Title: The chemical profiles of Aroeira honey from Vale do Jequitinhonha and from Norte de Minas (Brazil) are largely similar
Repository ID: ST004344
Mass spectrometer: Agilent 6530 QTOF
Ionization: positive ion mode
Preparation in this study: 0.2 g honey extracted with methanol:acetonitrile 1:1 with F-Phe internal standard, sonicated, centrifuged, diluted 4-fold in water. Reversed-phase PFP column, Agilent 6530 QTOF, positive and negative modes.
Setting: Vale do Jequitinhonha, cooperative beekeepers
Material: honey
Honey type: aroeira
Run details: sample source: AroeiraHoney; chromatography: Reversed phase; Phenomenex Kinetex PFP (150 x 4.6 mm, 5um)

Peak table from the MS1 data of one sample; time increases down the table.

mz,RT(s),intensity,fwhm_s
150.120,690,9.4e2,4
283.143,691,2.6e3,6
163.074,691,2.3e3,10
288.193,691,2.2e3,7
155.105,691,1.5e3,8
172.038,691,1.3e3,13
126.966,691,1.3e3,20
303.145,691,1.2e3,4
172.076,691,1.1e3,5
195.100,691,1.1e3,8
171.147,692,3.2e3,5
355.172,692,2.4e3,5
263.154,692,2.1e3,8
110.974,692,1.9e3,35
149.093,692,1.8e3,7
384.202,692,3.5e3,4
149.056,692,2.1e3,4
317.123,692,1.2e3,4
237.109,692,1.2e3,6
163.116,692,1.1e3,3
411.173,692,1.1e3,4
271.114,692,9.8e2,6
267.118,693,3.7e3,4
296.128,693,2.6e3,4
121.099,693,1.5e3,9
377.150,693,1.5e3,4
392.183,693,1.3e3,5
382.148,693,1.3e3,30
111.090,693,1.2e3,5
339.224,693,1.1e3,5
745.417,693,9.9e2,4
153.135,693,9.8e2,6
132.080,693,9.8e2,7
331.109,693,2.3e3,5
247.131,693,1.9e3,4
225.147,693,1.7e3,11
259.119,693,1.6e3,4
240.137,693,1.5e3,7
309.127,693,1.5e3,6
336.119,693,1.5e3,4
150.122,693,1.4e3,4
279.158,693,1.3e3,12
469.088,693,1.2e3,2
136.075,693,9.9e2,14
252.106,694,2.2e3,6
365.107,694,1.7e3,13
419.158,694,1.7e3,4
282.110,694,1.5e3,3
381.193,694,1.4e3,4
347.016,694,1.2e3,4
693.314,694,1.1e3,3
287.145,694,1.1e3,4
361.151,694,9.9e2,5
185.115,694,2.7e3,5
157.121,694,2.5e3,5
153.021,694,2.3e3,5
171.100,694,2.1e3,6
459.126,694,2.0e3,4
309.084,694,1.9e3,4
505.209,694,1.8e3,5
414.269,694,1.8e3,27
647.230,694,1.7e3,2
609.260,694,1.6e3,3
465.138,694,1.5e3,5
395.204,694,1.2e3,9
123.115,694,1.2e3,9
417.204,694,1.0e3,5
433.142,694,9.7e2,4
453.112,695,1.9e3,4
213.076,695,1.8e3,5
167.106,695,1.7e3,8
231.051,695,1.7e3,5
393.192,695,1.6e3,4
159.083,695,1.5e3,12
389.112,695,1.5e3,5
443.157,695,1.5e3,4
641.219,695,1.4e3,3
253.106,695,1.3e3,7
281.133,695,1.2e3,5
441.297,695,1.1e3,10
142.946,695,9.7e2,7
249.041,695,3.6e3,7
325.037,695,2.6e3,6
135.079,695,2.4e3,6
407.123,695,2.1e3,5
150.127,695,1.7e3,3
122.130,695,1.4e3,9
489.235,695,1.2e3,5
137.058,695,1.2e3,9
194.074,695,1.1e3,6
481.114,695,1.1e3,3
279.087,695,1.0e3,7
379.279,695,9.8e2,8
321.124,695,9.4e2,12
315.153,696,3.3e3,5
153.090,696,2.2e3,6
229.062,696,1.1e3,2
325.116,696,1.1e3,4
339.136,696,1.1e3,7
261.043,696,1.0e3,27
361.112,696,9.8e2,5
257.133,696,3.0e3,11
641.335,696,2.0e3,5
241.119,696,1.9e3,3
478.170,696,1.3e3,6
363.113,696,1.3e3,9
236.162,696,1.1e3,5
152.015,696,1.0e3,7
109.073,697,1.8e3,15
348.086,697,1.7e3,36
234.149,697,1.0e3,8
229.141,697,2.9e3,6
269.097,697,1.8e3,4
251.125,697,1.4e3,8
297.114,697,1.3e3,3
395.167,697,1.2e3,7
368.065,697,1.1e3,16
253.137,697,1.0e3,4
149.058,698,2.3e3,4
201.121,698,1.5e3,7
281.097,698,1.4e3,7
281.042,698,9.8e2,5
315.158,698,2.5e3,7
349.093,698,2.3e3,6
223.065,698,1.1e3,10
122.054,698,1.1e3,6
164.929,698,1.0e3,18
353.301,698,9.8e2,45
108.079,699,3.4e3,91
303.142,699,1.8e3,6
149.096,699,1.3e3,6
361.147,699,1.3e3,6
384.195,699,1.1e3,5
147.078,699,1.0e3,6
137.056,699,9.9e2,5
239.123,699,9.3e2,5
195.090,699,2.3e3,4
241.943,699,2.2e3,44
261.102,699,2.2e3,7
217.079,699,2.0e3,4
181.055,699,1.7e3,9
237.107,699,1.2e3,6
305.152,699,1.0e3,5
116.928,699,9.5e2,5
224.141,700,2.6e3,19
217.081,700,2.0e3,3
337.120,700,1.4e3,14
133.099,700,1.4e3,9
532.296,700,1.3e3,5
209.113,700,1.3e3,11
446.800,700,1.3e3,7
255.115,700,1.1e3,17
291.196,700,1.1e3,8
153.132,700,1.1e3,10
289.094,700,1.0e3,4
234.145,700,9.3e2,4
111.090,701,1.3e3,11
151.111,701,1.1e3,19
330.172,701,1.1e3,16
239.087,701,9.7e2,13
109.075,701,1.9e3,5
265.020,701,1.7e3,17
198.127,701,1.6e3,12
144.101,701,1.0e3,24
172.205,701,9.3e2,5
277.133,702,3.5e3,5
243.120,702,1.8e3,8
318.125,702,1.6e3,3
446.171,702,1.5e3,8
121.096,702,1.4e3,3
384.201,702,1.3e3,4
432.192,702,1.2e3,5
313.170,702,1.1e3,3
349.181,702,1.1e3,10
279.158,702,1.0e3,3
223.093,702,9.5e2,4
373.182,702,3.8e3,5
406.217,702,3.1e3,5
195.096,702,1.8e3,3
159.084,702,1.5e3,5
414.196,702,1.3e3,5
391.285,702,1.2e3,15
237.104,702,1.0e3,5
403.204,702,1.0e3,3
261.132,702,1.0e3,6
251.085,702,9.3e2,4
410.150,703,2.2e3,4
131.126,703,1.6e3,6
353.101,703,1.4e3,4
336.107,703,1.0e3,17
247.129,703,1.3e3,6
365.151,703,9.5e2,9
307.112,704,1.4e3,7
281.136,704,1.1e3,3
450.210,704,1.1e3,6
279.154,704,1.1e3,3
395.198,704,1.1e3,4
305.156,704,1.1e3,13
130.064,704,2.3e3,4
217.099,704,1.5e3,8
352.094,704,1.5e3,3
632.258,704,1.4e3,8
432.186,704,1.1e3,4
335.148,704,1.1e3,6
167.034,704,9.4e2,9
105.069,705,1.3e3,8
239.126,705,1.1e3,4
201.122,705,1.6e3,21
143.061,705,1.5e3,29
943.993,705,1.4e3,55
344.147,706,2.5e3,4
211.081,706,2.3e3,5
142.121,706,1.9e3,7
331.172,706,1.8e3,10
123.115,706,1.6e3,7
311.108,706,1.5e3,3
186.148,706,1.4e3,28
441.799,706,1.2e3,11
379.109,706,2.3e3,5
251.124,706,1.3e3,5
279.118,706,1.2e3,15
305.151,706,1.2e3,5
194.973,707,2.4e3,3
325.121,707,1.5e3,7
389.205,707,1.4e3,5
193.070,707,1.4e3,6
359.018,707,1.4e3,3
221.114,707,1.2e3,8
495.095,707,3.8e3,3
107.048,707,3.4e3,4
288.979,707,3.0e3,4
469.153,707,2.9e3,5
363.119,707,2.8e3,5
217.052,707,2.6e3,3
232.027,707,2.5e3,4
235.062,707,2.3e3,4
479.118,707,1.8e3,3
289.153,707,1.7e3,6
427.100,707,1.6e3,16
365.031,707,1.6e3,3
402.088,707,1.6e3,3
194.993,707,1.5e3,4
105.042,707,1.4e3,6
116.976,707,1.3e3,10
248.960,707,1.2e3,3
153.090,707,1.2e3,24
355.171,707,1.2e3,14
386.111,707,1.2e3,4
685.358,707,1.0e3,5
123.045,707,9.9e2,5
505.208,707,9.3e2,6
309.129,708,3.4e3,5
237.109,708,3.3e3,5
348.122,708,2.5e3,37
393.297,708,2.0e3,32
371.063,708,1.9e3,5
161.059,708,1.6e3,12
221.029,708,1.6e3,4
133.100,708,1.6e3,9
137.094,708,1.3e3,12
303.143,708,1.3e3,6
179.107,708,1.2e3,4
285.132,708,9.5e2,7
349.177,708,9.3e2,4
262.236,708,3.8e3,3
175.023,708,3.4e3,4
453.178,708,1.5e3,5
217.103,708,1.4e3,5
305.067,708,1.4e3,5
121.099,708,1.2e3,21
119.083,708,1.0e3,8
353.153,708,1.0e3,8
299.153,708,9.3e2,4
191.105,709,3.9e3,4
321.124,709,3.2e3,5
289.099,709,2.1e3,5
348.084,709,1.8e3,14
150.125,709,1.5e3,16
210.147,709,1.5e3,4
281.042,709,1.4e3,7
269.098,709,1.3e3,3
119.085,709,1.1e3,28
446.796,709,1.1e3,26
223.062,709,1.1e3,21
209.116,709,3.5e3,5
291.194,709,3.2e3,10
111.043,709,2.9e3,6
246.206,709,2.9e3,4
153.127,709,2.1e3,5
253.104,709,2.0e3,6
149.094,709,1.3e3,13
210.119,709,1.3e3,5
145.099,709,1.0e3,2
181.121,710,3.2e3,4
315.105,710,2.1e3,5
111.084,710,1.4e3,3
198.148,710,1.4e3,4
271.115,710,1.3e3,28
235.095,710,1.1e3,7
299.056,710,1.0e3,4
346.155,710,2.8e3,5
299.093,710,2.2e3,5
382.148,710,1.6e3,16
120.081,710,1.4e3,7
436.212,710,1.4e3,3
265.102,710,1.1e3,15
109.027,710,9.9e2,8
228.160,710,9.6e2,4
264.102,711,3.6e3,5
243.155,711,2.2e3,10
270.112,711,1.8e3,4
165.054,711,1.3e3,7
428.732,711,1.2e3,5
273.177,711,1.1e3,6
111.009,711,1.0e3,10
255.170,711,9.6e2,2
116.973,711,1.2e3,15
151.074,711,1.2e3,14
454.203,711,1.0e3,3
195.063,711,9.6e2,6
133.063,711,9.4e2,8
216.978,711,9.3e2,7
275.119,712,2.2e3,6
412.175,712,2.1e3,5
449.790,712,1.6e3,39
281.045,712,1.4e3,5
257.103,712,1.2e3,5
147.078,712,1.1e3,6
136.021,712,1.1e3,6
325.267,712,1.0e3,4
213.147,712,3.0e3,6
275.116,712,2.3e3,6
428.229,712,2.2e3,7
421.074,712,1.3e3,5
270.148,712,1.3e3,7
368.064,712,1.1e3,5
287.146,712,1.1e3,9
170.995,712,1.1e3,23
581.278,713,3.3e3,5
365.112,713,3.1e3,12
121.063,713,2.6e3,4
405.105,713,1.8e3,5
136.113,713,1.4e3,4
127.072,713,1.1e3,19
576.323,713,1.0e3,5
118.918,713,3.6e3,15
261.129,713,1.3e3,16
279.064,714,2.4e3,5
201.016,714,1.3e3,4
146.060,714,1.2e3,7
405.170,714,1.1e3,10
293.127,714,2.3e3,7
223.095,714,1.1e3,8
269.102,714,1.0e3,4
102.127,715,2.2e3,65
337.120,715,1.4e3,4
110.070,715,1.1e3,9
233.076,715,1.1e3,9
162.112,715,9.6e2,11
279.158,715,1.6e3,11
337.115,715,1.2e3,8
137.963,715,1.1e3,12
455.181,716,2.1e3,9
136.111,716,1.9e3,38
376.202,716,1.7e3,5
109.076,716,1.6e3,3
441.170,716,1.3e3,4
441.799,716,1.2e3,8
179.069,716,1.2e3,13
120.953,716,1.1e3,5
249.108,717,3.2e3,5
369.149,717,1.3e3,9
315.109,717,1.1e3,4
446.793,717,1.0e3,3
309.130,717,3.8e3,4
325.123,717,2.2e3,5
405.245,717,2.1e3,10
269.133,717,1.4e3,6
193.157,717,1.3e3,11
257.141,717,9.4e2,4
220.111,718,2.6e3,4
348.086,718,2.2e3,10
376.194,718,1.9e3,3
105.069,718,1.5e3,9
361.093,718,1.4e3,4
247.128,718,1.3e3,6
427.139,718,1.2e3,8
396.176,718,1.2e3,4
363.110,718,1.1e3,11
167.032,718,1.0e3,12
297.109,718,2.2e3,5
251.161,718,1.6e3,5
477.821,718,1.6e3,10
129.099,718,1.5e3,4
265.143,718,1.4e3,4
221.115,718,1.3e3,7
368.066,718,1.2e3,6
361.099,718,1.2e3,7
239.089,718,1.1e3,11
255.165,718,1.0e3,7
